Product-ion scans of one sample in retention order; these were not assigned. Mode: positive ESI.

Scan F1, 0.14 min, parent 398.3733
5 to 25%: 59.0609, 135.1150, 81.0680, 109.0635, 199.0718, 281.1443, 225.0905, 195.1420, 83.0824, 172.1648, 121.0984, 226.1760, 381.3367 | over 60%: 45.0450

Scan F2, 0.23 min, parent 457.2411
5 to 25%: 440.3236, 123.0385, 45.0312, 97.0602, 133.0834, 315.3564, 60.9330 | 25 to 60%: 327.1976, 45.0451, 164.0830 | over 60%: 59.0611

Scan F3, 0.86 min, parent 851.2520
up to 5%: 816.4222, 73.0383, 578.2571, 342.0762 | 5 to 25%: 430.1729, 429.1721, 281.0910, 297.1271, 373.1665, 223.0881, 357.1295, 504.2147, 282.0922, 447.2073, 503.2134, 298.1279, 520.2507, 341.0751, 221.1081, 224.0891, 431.1705 | 25 to 60%: 356.1327, 446.2098, 445.2089 | over 60%: 371.1678, 355.1317, 372.1687

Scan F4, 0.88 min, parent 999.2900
up to 5%: 341.0172, 73.0471, 447.1188, 357.0670, 965.2452 | 5 to 25%: 999.2858, 356.0709, 503.1079, 504.1068, 281.0506, 297.0826, 223.0632, 373.1020, 519.1360, 964.2462, 520.1397, 431.0862, 282.0505, 266.9984, 505.1017 | 25 to 60%: 355.0694, 372.1017, 445.1201, 429.0883, 446.1212, 430.0903 | over 60%: 371.1012

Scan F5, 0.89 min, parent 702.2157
up to 5%: 266.9998 | 5 to 25%: 297.0826, 372.1028, 281.0518, 341.0183, 430.0901, 356.0714, 446.1216, 73.0471 | 25 to 60%: 445.1210, 223.0643 | over 60%: 371.1024, 355.0711, 429.0897

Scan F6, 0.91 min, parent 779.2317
5 to 25%: 446.2118, 281.0905, 506.2152, 282.0923, 283.0895, 299.1264, 432.1730, 430.1740, 358.1313, 297.1290, 223.0880, 429.1712, 224.0892, 298.1283, 165.1001, 445.2080, 504.2147, 343.0739, 225.0872, 284.0894, 73.0377, 375.1641, 341.0755, 221.1075, 149.0520 | 25 to 60%: 371.1667, 374.1668, 357.1293, 448.2097, 355.1313, 431.1718, 447.2087, 356.1335, 505.2136 | over 60%: 373.1670, 372.1683

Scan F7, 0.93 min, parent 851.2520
up to 5%: 578.2586, 578.6534, 519.2520 | 5 to 25%: 430.1743, 429.1732, 373.1662, 223.0889, 297.1275, 357.1308, 577.6483, 282.0921, 504.2147, 298.1275, 447.2086, 503.2146, 341.0758, 551.6226, 520.2520, 224.0892, 816.4269, 431.1734, 342.0777, 73.0379, 221.1096 | 25 to 60%: 356.1327, 445.2091, 446.2102, 281.0917 | over 60%: 371.1679, 355.1316, 372.1689

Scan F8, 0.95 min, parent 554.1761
up to 5%: 462.3754, 224.0640, 121.1004, 69.0702 | 5 to 25%: 281.0507, 356.0717, 297.0814, 73.0472, 372.1010, 207.0311, 266.9995 | 25 to 60%: 223.0632 | over 60%: 355.0695, 371.1003

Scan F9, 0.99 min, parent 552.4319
5 to 25%: 415.3514, 221.0812, 378.3946, 516.4383, 517.4586, 246.2257, 212.1183, 133.1199, 373.3109, 517.3553, 370.3412, 517.5452, 296.2610 | 25 to 60%: 534.5518, 81.0673, 279.2319, 133.1007, 191.1775, 104.1092, 237.1644, 326.3000, 45.0320, 124.9988, 219.0993, 481.3651, 169.1252, 499.4498, 114.0885 | over 60%: 355.0711, 147.1133, 184.0766, 289.2170, 86.0585, 296.2211

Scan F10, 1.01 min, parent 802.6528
5 to 25%: 185.0768, 784.5831 | over 60%: 184.0733

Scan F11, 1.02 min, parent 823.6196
5 to 25%: 806.5657, 805.5565, 185.0761 | over 60%: 184.0737

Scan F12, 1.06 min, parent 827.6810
5 to 25%: 809.5878, 810.5958 | over 60%: 184.0730

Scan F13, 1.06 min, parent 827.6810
5 to 25%: 809.5855, 810.5978 | 25 to 60%: 827.6931 | over 60%: 184.0732

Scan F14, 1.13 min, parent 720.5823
up to 5%: 186.0796, 185.0760 | 25 to 60%: 720.5842 | over 60%: 184.0732

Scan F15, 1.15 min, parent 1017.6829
up to 5%: 599.4323, 536.3661, 71.0722, 768.5441, 497.3600, 520.3422, 308.2897, 508.3285, 339.2654, 613.7517, 521.3428, 786.5933, 1001.9597, 829.5542, 500.0442, 511.3863, 496.8926, 105.1118 | 5 to 25%: 522.3551, 496.3434, 104.1068, 184.0723 | over 60%: 1017.6803

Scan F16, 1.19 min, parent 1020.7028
up to 5%: 497.5982, 524.3759, 822.7297, 832.3290, 628.4527, 498.3349 | 5 to 25%: 497.3406, 496.3357, 600.4484, 759.5836, 807.5381, 104.1045, 832.5861 | 25 to 60%: 100.1124 | over 60%: 1020.7049

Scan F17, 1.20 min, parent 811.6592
5 to 25%: 185.0772 | over 60%: 184.0733

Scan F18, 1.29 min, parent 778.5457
5 to 25%: 281.0500, 430.0807, 355.0683, 447.1156, 337.2140, 448.1158, 297.0765, 387.2998, 124.9994, 664.4656, 445.1222, 342.0094, 431.0859, 123.1161, 341.0229, 392.2892, 505.0721, 698.5329, 743.4499, 245.2219, 720.5114, 355.0152, 356.0715, 720.5592, 233.1543, 227.1736 | 25 to 60%: 372.0974, 373.0991, 357.0635, 429.0876, 283.0481, 637.5507, 390.3021 | over 60%: 778.5424, 371.1021, 184.0710

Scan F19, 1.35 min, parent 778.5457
5 to 25%: 387.2886, 359.2471, 191.0667, 522.3425, 207.1382, 299.0771, 450.3004, 346.2141, 223.0596, 361.2678, 419.3092, 760.7919, 117.0910, 720.5397, 719.4936, 356.0580, 429.0818, 390.1044, 298.0833, 520.1381, 721.5759 | 25 to 60%: 372.1033, 430.0862, 357.0754, 281.0495, 431.0927, 505.3875, 355.0616, 87.0455, 373.0981, 191.1439, 69.0710, 445.1168 | over 60%: 184.0729, 778.5414, 371.1035

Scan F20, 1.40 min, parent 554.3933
up to 5%: 429.0860, 327.1853, 207.0357 | 5 to 25%: 372.1063, 371.1012, 73.0459, 104.1065, 497.3395, 69.0720, 377.3223, 89.0574, 478.3389, 536.3463, 45.0456, 298.0790, 313.2718, 306.2867, 314.2779, 185.0778, 356.0621 | 25 to 60%: 223.0611, 184.0758 | over 60%: 496.3389, 355.0698

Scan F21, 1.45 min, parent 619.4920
up to 5%: 340.2490, 142.0950, 207.0956, 81.0317, 227.1307, 601.4849, 123.0772, 300.1422, 333.1066, 285.2561, 447.3249, 567.3679, 97.0978, 565.4459, 527.3395, 338.2292, 322.2436, 583.3799, 197.1137, 541.4534, 413.3760, 331.1194 | 5 to 25%: 45.0450, 339.2524 | over 60%: 619.4912

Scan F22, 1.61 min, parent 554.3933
up to 5%: 109.1009, 496.2057, 473.3587, 224.0583, 535.3766 | 5 to 25%: 355.0715, 371.1039, 497.3405, 104.1061, 356.0631, 429.3077, 223.1692, 210.1835, 133.0827, 478.3243, 223.0620, 328.2013, 345.2049, 430.3167, 257.1697, 166.0625 | 25 to 60%: 184.0739 | over 60%: 496.3395

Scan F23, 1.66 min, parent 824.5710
up to 5%: 766.5733, 765.4921, 806.6550, 766.4911 | 5 to 25%: 185.0779, 473.2486 | 25 to 60%: 824.5637, 806.5677 | over 60%: 184.0718

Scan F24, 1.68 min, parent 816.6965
5 to 25%: 759.5693, 816.6971, 185.0752 | over 60%: 758.5669, 184.0728

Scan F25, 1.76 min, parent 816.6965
up to 5%: 104.1066 | 5 to 25%: 759.5694, 816.7006 | over 60%: 184.0731, 758.5671

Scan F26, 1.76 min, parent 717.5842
up to 5%: 548.5410 | 5 to 25%: 717.5804, 576.5024 | over 60%: 184.0718

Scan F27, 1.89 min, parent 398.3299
5 to 25%: 321.3144, 149.1315, 241.1445, 113.9721, 169.1174, 135.1147, 45.0452 | 25 to 60%: 339.2493, 137.1310, 80.0485, 171.0647, 127.1109 | over 60%: 85.0277

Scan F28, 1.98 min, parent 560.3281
5 to 25%: 543.3291, 162.9542, 542.2765, 501.2271, 543.1137, 320.1750, 115.0562 | 25 to 60%: 104.1051, 560.3261, 427.3586, 40.9616, 73.0265, 127.1110 | over 60%: 542.3245, 184.0691

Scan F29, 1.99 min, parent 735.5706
5 to 25%: 185.0767 | over 60%: 184.0738, 735.5696

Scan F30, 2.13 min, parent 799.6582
5 to 25%: 782.5695, 185.0765, 781.5555 | 25 to 60%: 799.6488 | over 60%: 184.0733

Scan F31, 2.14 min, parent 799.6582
5 to 25%: 799.6639, 782.5628, 781.5536, 781.6803 | over 60%: 184.0734

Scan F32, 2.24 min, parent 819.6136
5 to 25%: 185.0755, 162.9536, 761.4457 | 25 to 60%: 761.5869, 819.6086 | over 60%: 184.0738

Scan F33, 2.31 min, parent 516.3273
5 to 25%: 453.3483 | 25 to 60%: 390.8260 | over 60%: 133.0851, 45.0329, 184.0754

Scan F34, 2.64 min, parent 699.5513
up to 5%: 109.1241, 520.5147 | 5 to 25%: 121.1053, 272.2577, 311.2521, 364.3089, 610.4844, 395.1986 | 25 to 60%: 117.0888, 306.2763, 205.1420, 264.2693, 337.2703, 109.0998, 395.1594, 512.2164, 369.1174, 184.0711 | over 60%: 364.2635

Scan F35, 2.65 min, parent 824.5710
up to 5%: 86.0582 | 5 to 25%: 765.5014, 766.5721, 767.5811, 166.0632, 101.0602, 807.5711, 185.0805, 509.3749, 641.4856 | 25 to 60%: 806.5640 | over 60%: 184.0725, 824.5626

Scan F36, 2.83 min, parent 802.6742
up to 5%: 457.2886 | 5 to 25%: 185.0761, 744.5871, 177.1637, 125.0018, 60.0790, 186.0769, 785.5914, 109.1010 | 25 to 60%: 784.5818, 802.6779 | over 60%: 184.0733

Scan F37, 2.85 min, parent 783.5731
5 to 25%: 185.0769 | over 60%: 184.0736, 783.5740

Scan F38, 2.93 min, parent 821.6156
up to 5%: 45.0452, 763.4690 | 5 to 25%: 804.5585 | 25 to 60%: 821.6121 | over 60%: 184.0728

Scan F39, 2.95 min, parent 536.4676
up to 5%: 140.0779, 326.9652 | 5 to 25%: 85.0269, 116.1059, 518.3227, 98.0362, 223.0645, 282.0539, 401.2954, 86.0946, 519.3460, 416.0261, 415.0389, 282.2755, 327.9618, 500.3078, 519.3019 | 25 to 60%: 536.4602, 147.0653, 105.1094, 281.0549, 104.1053 | over 60%: 184.0741

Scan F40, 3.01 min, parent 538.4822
up to 5%: 281.0489, 60.0786, 281.1288, 493.5414, 165.0549, 505.0901, 480.3141, 353.1534, 195.1745, 521.4572, 417.0301, 109.1032, 141.1660, 142.1632, 223.0585, 348.1491 | 5 to 25%: 521.3263, 209.1538, 520.3411, 85.0266 | 25 to 60%: 104.1065, 184.0730 | over 60%: 538.4825

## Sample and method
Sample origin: Homo sapiens
Acquired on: 6545 Q-TOF LC/MS
Study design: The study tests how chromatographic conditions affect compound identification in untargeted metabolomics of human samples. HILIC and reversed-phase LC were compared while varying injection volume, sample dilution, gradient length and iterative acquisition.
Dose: 10 uL injection
Study: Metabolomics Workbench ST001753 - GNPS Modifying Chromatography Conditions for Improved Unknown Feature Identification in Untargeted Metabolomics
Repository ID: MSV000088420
